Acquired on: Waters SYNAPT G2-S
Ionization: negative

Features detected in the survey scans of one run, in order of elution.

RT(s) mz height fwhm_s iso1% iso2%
827 309.854 2.4e2 44 - -
827 473.759 2.2e2 16 - -
827 631.711 1.7e2 28 - -
827 180.923 1.3e2 36 - -
832 240.904 1.1e3 24 - -
832 161.926 9.9e2 52 - -
832 211.907 8.1e2 39 - -
832 218.868 7.2e2 33 - -
832 556.813 5.5e2 28 - -
832 463.767 5.5e2 28 - -
832 428.793 4.9e2 43 - -
832 245.895 3.9e2 28 - -
832 595.698 3.9e2 31 - -
832 456.787 3.8e2 52 - -
832 244.879 3.5e2 36 - -
832 422.822 3.5e2 43 - -
832 260.862 3.4e2 28 - -
832 673.742 3.2e2 20 - -
832 394.894 3.2e2 28 - -
832 531.752 3.1e2 31 - -
832 153.919 3.0e2 35 - -
832 193.918 2.7e2 39 - -
832 452.812 2.6e2 35 - -
832 591.722 2.2e2 28 - -
832 174.878 2.0e2 15 - -
832 508.773 1.5e2 36 - -
832 417.842 1.4e2 51 - -
835 149.908 1.0e3 44 - -
835 660.711 4.9e2 39 - -
835 245.874 3.8e2 31 - -
835 247.893 3.8e2 44 - -
835 227.884 3.5e2 20 - -
835 273.889 3.3e2 28 - -
835 308.856 2.9e2 20 - -
835 346.840 2.7e2 28 - -
835 576.761 2.6e2 33 - -
835 506.769 2.5e2 35 - -
835 559.792 2.5e2 43 - -
835 312.840 2.3e2 31 - -
835 395.863 2.1e2 36 - -
835 369.861 2.0e2 31 - -
835 543.789 1.8e2 28 - -
835 507.775 1.8e2 52 - -
840 624.801 4.9e2 31 - -
840 290.884 3.5e2 43 - -
840 186.929 3.4e2 23 - -
840 398.863 3.2e2 28 - -
840 475.802 2.8e2 48 - -
840 197.910 2.8e2 39 - -
840 152.924 2.6e2 51 - -
840 507.805 2.4e2 43 - -
840 414.760 2.4e2 31 - -
840 563.829 2.1e2 20 - -
843 146.932 5.8e2 20 - -
843 459.828 5.6e2 43 - -
843 272.882 4.3e2 24 - -
843 281.854 2.0e2 39 - -
843 439.783 1.9e2 33 - -
843 727.694 1.6e2 28 - -
848 433.873 4.3e2 52 - -
848 357.872 2.8e2 28 - -
848 303.913 1.7e2 49 - -
852 496.782 2.8e2 39 - -
852 274.884 2.2e2 36 - -
852 164.896 1.6e2 31 - -
852 118.966 1.4e2 24 - -
852 317.951 1.2e2 20 - -
855 559.785 2.1e2 36 - -
855 346.843 1.7e2 39 - -
855 379.819 1.3e2 31 - -
855 182.958 1.3e2 28 - -
855 426.798 1.3e2 28 - -
860 377.855 1.5e2 41 - -
863 602.822 1.9e2 33 - -
863 423.821 1.6e2 36 - -
863 295.904 9.8e1 28 - -
868 146.936 8.5e2 20 - -
868 241.883 4.4e2 56 - -
868 381.833 2.9e2 39 - -
876 248.899 3.0e2 44 - -
876 575.797 2.1e2 28 - -
